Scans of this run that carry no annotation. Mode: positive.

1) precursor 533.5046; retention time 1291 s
231.1353 7
245.1553 8
254.3041 41
260.1978 8
280.2885 100
361.2676 12
399.3599 10
413.2675 10
432.3966 14
433.3924 29
447.4530 8
448.3524 22
451.7297 7
457.2198 11
460.3416 7
473.4065 28
474.4700 35
475.3829 9
477.4909 10
487.5682 12
488.3495 29
489.4390 17
490.1754 12
497.6960 14
501.6826 9
515.4529 63
516.5638 53
525.1258 29

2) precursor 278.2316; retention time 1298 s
95.0868 1
109.0969 2
114.1238 1
121.0218 2
123.0398 2
135.0412 2
137.1266 4
142.1292 2
149.0718 3
161.1180 2
163.1617 4
168.1270 2
170.1056 2
176.0264 2
177.0668 5
180.1479 2
184.1126 3
194.1127 4
196.1421 3
198.2283 2
204.1903 2
208.0716 4
222.2101 4
233.2598 1
236.1875 2
243.1482 30
260.2009 9
261.1906 100

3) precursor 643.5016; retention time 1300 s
377.2551 2
378.2626 1
445.3166 13
458.3239 1
475.3142 3
489.3798 3
501.3794 2
531.3770 43
557.4407 8
613.5100 1
628.4813 1
643.5026 100

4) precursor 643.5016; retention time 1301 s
377.3284 1
378.3007 4
445.3736 11
475.4438 3
482.2927 1
489.4907 3
490.4714 1
501.5428 3
531.4359 100
532.2831 1
557.4949 11
613.6279 3
625.5780 1

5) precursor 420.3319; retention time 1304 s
171.0925 43
266.2881 33
267.2212 2
401.8543 1
403.2824 100

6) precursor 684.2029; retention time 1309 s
147.0656 8
149.0449 27
167.0556 3
184.0734 1
207.0328 8
209.0115 1
221.0846 45
223.0636 7
225.0432 23
239.0952 13
266.9992 9
281.0515 18
285.0099 17
295.1031 3
299.0622 11
324.9860 2
326.9698 1
341.0179 100
342.9979 1
355.0703 66
359.0287 72
400.9847 16
415.0367 3
418.9947 5
429.0888 36
475.0038 7
489.0565 2
569.4033 3

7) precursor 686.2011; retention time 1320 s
147.0656 26
149.0450 91
151.0419 14
167.0553 12
207.0322 13
221.0848 65
222.0846 23
223.0788 24
225.0436 61
227.0406 15
239.0957 17
266.9988 16
281.0512 28
283.0495 19
285.0095 46
286.0086 14
287.0071 27
299.0634 18
341.0180 90
342.0186 52
343.0162 100
355.0705 21
356.0685 12
357.0679 25
359.0284 69
360.0296 35
361.0264 76
402.9803 24

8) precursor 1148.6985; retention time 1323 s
255.2140 3
273.0924 2
313.2089 7
401.1611 9
455.4816 6
473.2701 10
513.4465 17
538.5176 2
601.3978 19
663.6104 3
673.3917 19
713.4800 31
801.5120 2
855.5378 3
873.5815 26
892.9944 2
913.5255 18
983.6625 3
1001.6996 15
1018.6366 2
1027.4058 3
1037.7262 2
1041.5336 2
1061.4746 4
1063.4711 3
1077.2102 2
1113.6527 100
1118.7577 2

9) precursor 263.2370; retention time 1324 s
81.0723 7
95.0578 8
96.0544 3
109.1483 8
110.0544 5
121.0641 4
122.0324 3
123.0405 9
124.0609 5
135.0517 4
136.0619 5
137.0801 4
138.0557 4
149.0705 7
150.0668 7
151.0692 5
152.0851 4
162.1478 4
163.1261 6
164.1293 6
165.1230 5
166.1406 6
175.1132 3
176.1285 5
189.1408 3
190.1323 5
245.2367 17
246.2289 100

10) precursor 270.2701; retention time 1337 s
110.9997 1
112.0734 1
115.0710 1
124.0541 1
129.0960 1
137.1178 2
138.0593 2
138.9898 1
143.0618 1
150.0623 2
151.1391 1
157.0707 1
164.0907 1
165.1661 1
171.1624 1
172.1404 2
178.1821 1
179.0973 1
185.1523 1
186.1256 1
200.1631 2
213.1526 1
214.1194 1
233.1806 6
234.1935 3
235.1870 47
252.2317 5
253.1921 100

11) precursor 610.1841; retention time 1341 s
147.0659 4
149.0450 12
167.0555 1
184.0737 2
221.0846 30
225.0437 2
239.0952 9
266.9992 11
281.0515 21
285.0099 20
299.0620 13
326.9668 3
344.9776 3
355.0704 100
373.0806 1
400.9849 15
415.0372 10
418.9949 4
489.0551 2

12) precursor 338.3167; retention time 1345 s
109.1016 66
115.8392 53
120.8979 52
120.9603 61
128.9545 100
205.0098 62
289.7149 57
314.1150 56

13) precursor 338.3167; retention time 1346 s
111.0622 11
135.1129 8
156.1475 6
177.0713 14
180.0740 9
193.1177 12
211.1855 15
221.1387 6
226.1765 26
228.1162 10
247.1958 10
253.9162 10
265.1901 28
267.1058 12
270.2775 6
279.0576 15
280.0782 17
282.3421 66
283.1274 8
288.3419 6
292.3385 13
293.2285 8
296.3546 33
297.1728 10
302.8106 14
310.1381 11
320.3994 100
321.3968 82

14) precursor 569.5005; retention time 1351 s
248.2034 11
290.2197 12
301.2347 20
302.3526 20
350.2107 13
383.2049 14
401.3120 12
427.4717 11
431.1690 45
465.2933 48
469.3883 23
483.2277 62
484.1675 32
485.3056 22
495.3706 22
496.3723 16
509.4034 41
511.3943 47
521.4526 17
524.5438 28
525.7242 20
527.4169 28
534.4888 11
551.4419 100
552.4157 93
553.2970 36
560.6325 54
561.4365 22

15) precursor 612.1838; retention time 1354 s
147.0661 4
149.0453 12
221.0846 25
222.0853 8
223.0809 11
239.0956 7
241.0918 3
266.9993 7
267.9982 3
268.9937 3
281.0522 12
282.0520 6
283.0489 10
285.0105 8
286.0112 5
287.0080 7
299.0605 8
300.0621 4
301.0591 8
355.0705 64
356.0709 37
357.0681 100
401.9852 3
402.9831 11
415.0348 5
416.0370 3
417.0358 13
491.0542 5

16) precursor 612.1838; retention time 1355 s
221.1269 2
267.1705 1
281.0388 6
282.0999 3
283.0214 5
287.0529 1
311.3571 1
345.1890 1
355.1127 57
356.1142 47
357.0928 100
371.2292 2
372.7623 6
417.2281 1
491.1937 1
495.4340 1
527.4678 3
549.6046 3
552.4477 1
553.4262 2
567.6371 1
577.4765 1
579.2342 11
582.3116 1
594.0239 3
595.0204 11
595.7068 4
603.4194 2

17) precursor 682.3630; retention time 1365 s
147.1170 2
239.0472 2
337.0239 9
393.0869 18
469.1179 6
525.1808 43
581.2434 100
637.3064 14

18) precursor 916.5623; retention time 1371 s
245.2268 2
263.2374 1
280.2627 1
337.0238 2
393.0867 6
469.1205 1
525.1807 23
581.2432 100
637.3063 30

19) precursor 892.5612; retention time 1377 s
256.2637 12
337.0235 2
393.0869 7
469.1190 2
525.1810 22
581.2432 100
637.3064 28

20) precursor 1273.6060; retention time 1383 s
337.0065 1
469.1328 4
525.2988 13
581.2750 38
637.3287 100

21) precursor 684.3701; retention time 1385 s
147.0658 4
149.0451 20
161.1629 1
207.0327 8
221.0845 51
223.0640 5
225.0434 21
239.0954 13
266.9985 7
281.0517 17
285.0107 9
295.1035 9
299.0622 14
341.0180 93
355.0704 90
359.0291 75
400.9852 16
415.0374 4
418.9969 4
429.0888 100
466.0551 1
475.0035 9
489.0569 6
582.2451 11
583.2485 31
604.8094 1
638.3100 8
639.3123 42

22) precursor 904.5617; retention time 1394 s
251.2363 1
266.9880 1
268.2637 3
337.0238 2
393.0862 9
469.1137 2
525.1804 26
581.2429 100
637.3057 30
844.2704 2

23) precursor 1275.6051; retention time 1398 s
337.0807 1
394.0920 2
469.3257 4
470.3211 2
516.4971 1
525.3726 14
526.3182 10
527.3782 4
581.4181 25
582.3638 41
583.3403 20
637.3865 61
638.3819 100
639.4061 53
640.0598 2
659.3808 4
870.6628 1
912.7620 2
1020.3470 2
1117.7999 1
1191.1853 2
1230.6775 2
1255.1715 2
1257.1506 2

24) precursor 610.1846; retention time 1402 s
147.0661 3
149.0452 14
167.0561 2
184.0734 1
221.0847 31
225.0433 2
239.0954 10
266.9994 10
281.0516 19
285.0102 21
292.2029 2
299.0620 12
326.9666 2
344.9780 3
355.0706 100
376.2593 1
400.9852 14
415.0374 10
418.9951 5
489.0575 2
564.4180 3
565.4179 1

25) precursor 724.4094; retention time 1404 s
194.0925 21
364.2710 88
387.1168 24
424.8966 43
443.2671 35
527.4510 33
539.4710 44
544.5027 52
566.5102 24
583.6661 33
594.3165 28
599.4474 44
600.6520 83
604.6443 35
623.4896 25
626.6161 47
637.4796 85
639.5154 90
640.3389 34
650.9686 29
664.4785 78
665.3360 100
666.3527 92
667.2939 31
691.7098 30
705.6219 24
706.6712 88
707.6158 58

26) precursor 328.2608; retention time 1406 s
251.0271 2
252.1200 2
253.0502 7
267.2675 100
268.3244 2
269.1722 1
282.2956 3
285.7946 2
292.1339 3
293.2273 2
300.3171 1
311.3247 7
328.2562 78

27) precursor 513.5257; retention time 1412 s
101.1296 2
128.9534 5
221.2672 2
256.2637 48
257.2672 100
258.2702 44
299.9305 2
374.3610 2
461.3167 2
479.8485 2

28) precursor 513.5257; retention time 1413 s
256.2578 52
257.2615 100
258.2569 53
495.5717 3
496.5028 1

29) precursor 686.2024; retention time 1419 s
147.0658 14
149.0449 57
151.0423 11
184.0739 20
207.0316 16
221.0846 66
222.0851 15
223.0813 18
225.0434 37
239.0948 18
266.9989 12
281.0516 17
283.0479 10
285.0104 31
287.0076 13
299.0620 18
341.0177 88
342.0183 46
343.0156 100
355.0706 43
356.0718 21
357.0677 45
359.0291 60
360.0294 31
361.0260 72
402.9823 19
429.0885 13
431.0877 24

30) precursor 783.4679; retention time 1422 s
201.1294 4
273.1645 14
274.1891 3
313.3022 25
314.2508 4
401.2931 17
419.1901 6
459.4025 8
473.3521 12
476.3700 10
513.4164 20
599.6978 4
600.6131 3
628.7612 9
636.5992 5
637.3496 6
645.9705 84
647.0832 6
666.1318 74
676.5652 4
698.3040 6
710.1644 7
713.6793 5
723.6441 20
724.6199 28
739.2477 4
765.9825 100
766.6003 40

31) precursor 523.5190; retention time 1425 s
104.1071 13
113.9919 5
184.0730 55
256.2637 98
264.1311 5
268.2635 100
338.8990 5
395.9061 5
416.1003 5
438.9645 6
486.1621 6
506.3556 10
512.6841 5

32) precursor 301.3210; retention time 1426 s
135.0809 42
166.0554 29
209.0668 32
265.9502 31
267.7970 28
271.2853 56
283.2825 100

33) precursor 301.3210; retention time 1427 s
96.9587 8
140.1830 6
149.0910 10
150.9691 6
163.0891 10
171.0587 5
173.0809 4
177.0988 9
189.1750 13
191.2198 5
201.1366 5
203.1622 17
205.1953 6
217.1208 9
221.1316 6
227.2527 9
231.2075 7
240.1195 8
241.1232 18
243.0746 9
245.1490 8
255.1804 8
256.2957 5
271.3389 14
273.2510 26
283.3228 100
284.3188 26
285.1705 10

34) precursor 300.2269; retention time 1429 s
81.1003 2
140.1149 1
171.1720 2
186.1412 3
200.0685 2
216.8622 1
225.2657 1
226.1417 1
242.1158 2
253.3162 2
254.2124 3
258.3135 2
259.0599 2
264.2352 2
270.1813 9
272.2955 38
282.2377 100
283.2862 19

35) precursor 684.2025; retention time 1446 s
147.0657 7
149.0450 25
167.0560 3
207.0331 10
209.0122 1
221.0846 42
223.0646 6
225.0434 25
239.0952 13
266.9992 8
281.0515 18
285.0099 15
295.1043 3
299.0623 12
324.9866 2
341.0180 100
343.0016 2
355.0705 66
359.0289 75
400.9851 14
415.0380 3
418.9953 3
429.0891 38
475.0033 6
489.0552 2
569.4008 2

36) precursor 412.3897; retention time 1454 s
148.1005 2
180.1745 2
189.0942 2
217.0184 5
217.9584 1
235.1285 1
244.1201 2
254.1013 1
257.2704 2
273.1839 2
281.1505 2
287.2588 1
309.2919 3
310.2262 2
327.2043 7
328.3774 2
350.2753 10
352.2860 100
353.2814 4
355.3043 2
357.4007 3
359.3978 1
367.2377 7
370.1132 2
376.3761 3
380.4570 2
394.3293 24
395.2619 13

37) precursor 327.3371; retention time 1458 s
99.0078 10
117.0172 6
123.0240 6
137.1774 8
166.0887 8
175.0409 12
177.1372 10
195.1805 6
197.1330 6
199.1699 6
209.1610 18
215.2412 7
221.1577 10
239.2005 11
243.2420 15
249.1800 13
251.0063 100
253.2415 18
257.2261 9
268.3333 24
271.3149 10
281.2841 17
282.2671 12
285.2988 6
291.2646 12
299.3124 14
309.2379 83
310.3032 29

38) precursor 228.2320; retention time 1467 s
81.0988 3
96.0996 4
102.1403 4
116.1146 6
123.1124 3
128.1428 19
137.1324 2
139.9445 4
141.9949 5
155.1834 5
164.1758 4
165.1885 4
168.0531 10
169.0587 6
170.1813 12
175.2167 29
176.1979 3
182.1802 6
186.1539 4
187.1223 2
192.1902 8
193.1915 75
210.1650 71
211.2315 100
212.0248 5

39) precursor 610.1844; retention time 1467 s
147.0657 5
149.0449 13
167.0559 2
221.0845 32
225.0435 2
239.0954 10
266.9995 11
281.0514 20
285.0100 21
299.0619 14
326.9652 2
341.0161 1
344.9769 3
355.0704 100
400.9851 14
415.0370 10
418.9955 5
489.0558 2

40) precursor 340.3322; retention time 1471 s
95.1324 3
109.0736 8
162.1973 4
163.1814 4
170.1882 3
172.1013 6
180.1666 3
197.1686 3
200.1090 6
207.2587 3
209.0920 6
225.1352 5
226.2152 3
234.2444 3
235.2676 3
237.1653 3
242.0641 3
248.2503 5
253.2662 3
264.1553 3
278.3265 4
280.3158 42
281.2820 5
283.3365 3
312.3357 100
313.3187 7
323.3483 42
325.0089 13

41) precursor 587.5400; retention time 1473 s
268.2821 18
281.1602 13
282.3453 15
304.3060 24
305.2945 11
306.2963 70
342.2883 13
370.3679 47
401.2127 16
416.4584 14
439.3742 14
446.4628 44
447.4464 29
457.3302 23
475.3662 12
487.6650 12
489.4361 28
500.4008 12
513.5676 14
515.5507 11
526.5295 17
527.4158 37
528.5039 28
529.6060 33
544.4249 20
569.4828 100
570.5242 83
578.7483 19

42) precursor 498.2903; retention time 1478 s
216.9944 100
345.2790 2
357.2151 3
358.0780 3
366.1744 2
368.3681 2
378.1949 1
438.4034 6
439.5105 1
440.6596 2
442.5108 1
443.2158 1
470.5737 1
473.4341 1
480.4066 22
481.4601 6
487.0361 1

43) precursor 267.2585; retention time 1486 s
81.0434 4
82.0430 4
83.0546 4
95.1316 8
96.0992 6
98.1346 5
109.0949 4
110.0865 5
111.0291 5
112.0494 5
123.0564 3
124.0674 4
136.0300 5
137.0527 5
138.0551 4
150.1344 5
151.0822 6
152.0895 7
153.0744 4
164.1186 5
165.2079 5
167.1371 4
178.0950 4
179.1210 3
193.2349 3
247.2411 9
248.2350 36
249.2261 100

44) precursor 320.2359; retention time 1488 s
102.9854 9
128.9532 13
131.0505 10
149.1847 10
159.9452 10
192.9527 10
318.2102 100

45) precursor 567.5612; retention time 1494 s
266.1653 3
267.2302 2
268.3018 2
269.2684 1
282.2677 25
283.2843 70
284.2958 100
285.2727 74
286.2770 23
427.4173 1
436.5237 1
479.4054 1
495.5240 2
507.4939 4
549.5954 6
550.6136 4

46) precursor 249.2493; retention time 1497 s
95.1149 11
109.0775 15
110.0761 16
122.0828 24
123.1143 24
124.0873 11
135.0734 31
136.0422 84
137.0549 67
138.0600 20
139.0656 12
150.1186 100
151.0639 66
152.1595 18
153.1682 17
161.1383 14
164.0970 40
165.0785 50
166.2098 26
167.1470 17
178.1097 37
179.1004 43
192.2037 27
193.2295 34
206.1550 10
207.1972 27
221.2251 18
231.2246 49

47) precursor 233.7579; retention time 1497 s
135.1167 100

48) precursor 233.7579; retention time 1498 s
81.0696 9
123.0758 14
125.1632 11
133.0314 8
134.0889 32
134.9975 41
136.0502 50
137.0610 31
147.1843 23
149.0716 72
151.0489 20
158.9755 9
163.1205 100
164.1230 53
167.9875 17
173.9837 7
176.0292 16
177.1759 45
181.1725 31
191.2459 10
192.0271 6
198.1420 11
205.2360 41
206.1644 29
215.2188 53
216.1396 62
217.1210 13
219.0069 11

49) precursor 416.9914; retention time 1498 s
185.9628 45
209.0974 89
241.1927 41
297.2825 100
319.3925 42
362.8969 42
389.3316 48

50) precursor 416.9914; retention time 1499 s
123.0284 9
137.0238 6
139.0521 8
148.9541 9
181.0428 6
191.1064 7
201.1095 7
267.1828 7
269.1221 7
274.2029 9
277.1969 8
279.0204 6
285.0590 9
297.2345 43
298.3002 6
301.1622 7
307.2241 11
326.9783 19
329.1631 27
343.1903 11
345.1938 8
359.3214 16
361.3289 9
381.3779 8
389.4228 7
398.4016 12
399.3411 100
400.3595 16

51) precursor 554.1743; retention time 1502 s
213.2209 1
255.2250 2
273.1865 2
282.3253 4
284.3177 5
285.3289 1
293.2436 2
327.3997 2
339.2403 1
343.3356 1
351.3133 2
371.1203 6
447.3104 1
469.3326 3
471.4616 1
491.4608 1
492.4266 2
493.4493 3
494.4260 1
496.7450 3
518.5461 1
519.4019 2
535.4015 3
536.4618 17
537.5064 100
538.1648 2
540.8773 1
545.5343 1

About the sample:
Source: Homo sapiens
Instrument: LTQ Orbitrap Velos
Study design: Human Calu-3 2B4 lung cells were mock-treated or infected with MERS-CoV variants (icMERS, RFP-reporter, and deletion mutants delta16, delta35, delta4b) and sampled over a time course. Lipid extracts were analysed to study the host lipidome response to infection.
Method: lipidomics, positive mode
Treatment: MERS-CoV delta16 mutant infection
Time: 18 hours
Material: Calu-3 2B4 cells
Data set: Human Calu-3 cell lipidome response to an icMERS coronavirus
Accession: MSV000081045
